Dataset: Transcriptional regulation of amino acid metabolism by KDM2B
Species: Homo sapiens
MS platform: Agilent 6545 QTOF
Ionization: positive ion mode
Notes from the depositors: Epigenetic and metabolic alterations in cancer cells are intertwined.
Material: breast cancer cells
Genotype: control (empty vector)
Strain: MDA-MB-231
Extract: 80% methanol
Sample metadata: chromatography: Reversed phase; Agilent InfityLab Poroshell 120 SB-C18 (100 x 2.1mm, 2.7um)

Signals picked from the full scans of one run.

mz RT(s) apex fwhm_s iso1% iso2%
246.1693 523 7.3e5 12 13 -
274.2004 523 7.1e5 11 17 -
160.0051 524 4.6e5 95 - -
229.1429 524 1.8e5 13 - -
366.1747 525 3.0e5 5 19 -
276.1438 526 3.6e5 12 - -
143.1064 526 3.1e5 8 - -
350.2066 527 5.2e5 4 26 -
599.7990 527 2.3e5 5 - -
182.0229 527 4.4e5 244 - -
460.1186 527 2.2e5 5 22 -
160.0423 529 6.7e5 3 - -
272.1305 529 4.4e5 4 22 -
344.2533 529 2.9e5 4 23 -
335.1051 529 7.7e5 5 - -
380.1629 529 6.7e5 5 20 -
373.2433 530 1.2e6 5 - -
664.9860 530 2.5e5 4 99 -
418.2425 532 1.7e5 20 - -
390.2112 532 1.7e5 58 - -
272.0336 532 2.3e5 4 - -
240.0069 532 1.7e5 5 - -
181.9867 534 3.7e5 6 - -
97.0650 534 2.7e5 248 - -
158.1535 534 2.9e5 60 - -
826.3960 534 2.0e5 4 - -
330.1897 534 2.0e5 44 - -
284.6651 536 6.8e5 4 36 -
568.3228 536 1.8e5 5 39 -
409.1431 536 1.8e5 5 - -
169.0854 537 3.0e5 18 - -
274.1643 537 2.0e5 69 21 -
258.1696 537 6.0e5 6 - -
194.1172 537 4.9e5 267 - -
276.1252 537 4.7e5 4 15 -
303.2270 537 4.0e5 4 - -
286.2006 537 1.7e5 20 - -
583.3066 538 4.5e5 4 67 -
583.5569 538 3.8e5 5 49 -
587.5552 538 3.6e5 6 41 -
587.3050 538 3.3e5 5 83 -
777.4049 538 2.7e5 4 116 -
782.7386 538 2.2e5 5 134 -
366.2010 539 4.2e5 5 21 -
336.2001 539 2.4e5 13 21 -
644.7978 539 2.1e5 5 70 -
364.2315 540 3.1e5 10 23 -
107.0524 540 2.8e5 4 - -
481.2098 540 2.3e5 4 29 -
290.1586 540 2.1e5 27 - -
830.4427 541 6.1e5 4 142 -
334.1848 542 3.1e5 20 17 -
362.2160 543 3.6e5 17 18 -
204.1014 543 3.0e5 4 - -
376.2258 543 1.9e5 4 - -
848.7648 543 1.8e5 4 - -
259.2381 544 1.7e5 6 41 -
291.1149 545 9.5e5 4 - -
352.2323 545 3.0e5 13 - -
169.1220 545 3.0e5 10 - -
838.4279 545 2.4e5 5 64 -
699.3563 546 4.6e5 5 81 -
155.1064 546 2.4e5 174 - -
466.5722 546 3.3e5 5 82 -
474.7431 547 7.5e5 4 56 -
257.0911 547 3.0e5 6 - -
229.0742 548 2.5e5 4 - -
292.2088 548 2.0e5 5 - -
634.8595 548 1.9e5 4 41 -
536.3072 548 1.9e5 4 - -
125.0959 548 1.8e5 5 - -
634.6082 548 1.7e5 4 72 -
190.1798 548 1.1e6 6 - -
278.1932 548 1.1e6 5 12 -
245.0461 548 1.0e6 5 - -
189.1288 548 9.9e5 5 - -
276.0645 548 8.0e5 5 - -
233.1898 548 7.4e5 5 - -
107.0856 548 6.4e5 6 - -
81.0703 548 5.5e5 5 - -
277.1968 548 4.9e5 5 - -
261.1000 548 3.1e5 5 - -
248.2023 548 2.8e5 4 - -
94.0416 548 2.4e5 4 - -
188.1325 548 2.2e5 3 - -
277.0730 548 1.7e5 5 - -
360.2368 549 1.9e5 12 - -
722.8371 550 2.9e5 3 56 -
714.3232 550 1.8e5 4 75 -
215.0697 551 7.4e5 10 14 -
515.1687 551 3.3e5 6 - -
288.1949 552 2.4e5 24 - -
200.1831 552 1.8e5 20 - -
290.1950 553 2.0e5 12 - -
303.2271 553 3.1e5 7 - -
453.3419 554 3.1e5 4 28 -
209.2006 554 1.9e5 8 - -
608.3851 555 9.2e5 5 30 9
313.2087 555 7.1e5 5 31 -
169.0854 555 2.4e5 4 - -
761.1922 555 5.6e5 5 35 17
381.6018 555 4.2e5 5 - -
344.2533 555 3.3e5 4 - -
232.1538 556 1.8e5 30 - -
381.1109 557 1.3e6 6 18 -
103.0755 557 8.7e5 141 - -
222.2058 557 3.5e5 4 - -
262.2006 557 3.4e5 6 15 -
426.1691 557 2.2e5 6 24 -
322.0993 557 2.0e5 15 - -
745.7125 557 5.4e5 4 119 -
562.4979 557 4.1e5 6 - -
720.3730 558 1.4e6 4 146 -
702.6217 558 7.3e5 6 49 -
702.3701 558 6.5e5 5 103 -
562.0963 558 3.7e5 5 20 -
936.1564 558 2.5e5 6 159 -
1080.0566 558 2.0e5 4 109 -
562.2987 559 6.4e5 5 - -
155.1173 559 3.3e5 20 - -
562.6999 559 2.8e5 4 - -
562.8996 560 1.7e5 5 - -
515.1684 560 3.4e5 7 28 -
229.1906 561 2.9e5 8 - -
299.1483 562 5.4e5 5 - -
316.1745 562 4.7e5 6 17 -
809.0802 562 4.2e5 4 135 -
814.4109 562 3.9e5 4 129 -
344.2056 562 3.6e5 8 17 -
262.1645 562 2.7e5 5 - -
228.1585 565 4.5e5 6 - -
273.2163 565 2.4e5 5 - -
481.1747 565 1.8e5 5 - -
169.1329 566 6.7e5 16 - -
318.1897 566 6.6e5 8 20 -
321.5974 566 6.0e5 15 - -
202.1430 566 4.3e5 8 15 -
247.2009 566 3.5e5 7 - -
184.1327 566 2.7e5 8 - -
139.1113 567 1.7e5 11 - -
280.1746 567 3.7e5 6 - -
245.1377 567 3.4e5 6 - -
288.1799 567 2.6e5 6 - -
632.5695 567 2.0e5 4 64 -
182.9846 568 4.2e5 101 - -
636.5680 568 2.2e5 5 - -
227.1273 568 1.9e5 29 - -
503.2682 568 1.7e5 4 67 -
325.1201 569 9.5e5 6 15 -
370.1774 569 2.3e5 6 - -
636.3171 569 2.2e5 4 92 -
251.1845 569 2.2e5 12 - -
371.1950 569 1.9e5 4 - -
135.0802 569 7.0e5 9 - -
262.2007 569 2.3e5 7 - -
112.1120 570 1.8e5 55 - -
179.0631 571 1.2e6 174 - -
335.2214 571 1.2e6 4 27 -
366.2010 571 5.7e5 5 22 -
652.4106 571 3.0e5 4 34 -
320.2058 571 2.5e5 40 18 -
292.1743 571 1.8e5 33 - -
208.1899 572 1.3e6 5 9 -
180.1588 572 9.4e5 5 - -
128.1068 572 4.2e5 216 - -
107.0703 572 3.1e5 6 - -
515.1684 572 3.0e5 6 - -
252.1967 573 3.6e5 5 - -
117.1022 574 5.9e5 94 - -
381.1109 575 4.9e5 5 19 -
136.0213 575 3.7e5 22 - -
161.0957 575 2.5e5 7 - -
419.3152 576 1.2e6 327 26 6
464.3720 576 5.9e5 121 29 -
288.1950 576 2.8e5 112 - -
111.0804 576 2.1e5 62 - -
443.9091 576 2.0e5 10 - -
187.1257 576 1.5e6 41 10 4
611.2707 576 7.2e5 3 68 -
619.2681 576 6.3e5 4 54 -
346.2208 576 4.1e5 8 28 -
316.2114 576 2.4e5 24 - -
296.2751 577 4.3e5 10 29 -
375.0969 577 3.1e5 6 - -
398.1737 577 3.0e5 4 18 -
775.4146 578 4.6e5 4 148 -
369.1105 578 4.5e5 5 - -
290.1949 578 3.9e5 17 - -
582.0637 578 3.9e5 3 - -
335.1051 578 3.1e5 6 - -
443.4081 578 3.1e5 10 - -
581.8128 578 2.5e5 5 89 -
323.1049 578 2.1e5 5 - -
228.1354 578 1.9e5 7 - -
368.1629 578 1.8e5 5 - -
183.0773 578 1.1e6 8 13 -
254.1012 578 9.3e5 4 - -
282.1324 578 6.9e5 4 15 -
101.0599 578 5.2e5 3 - -
262.1643 578 3.8e5 18 14 -
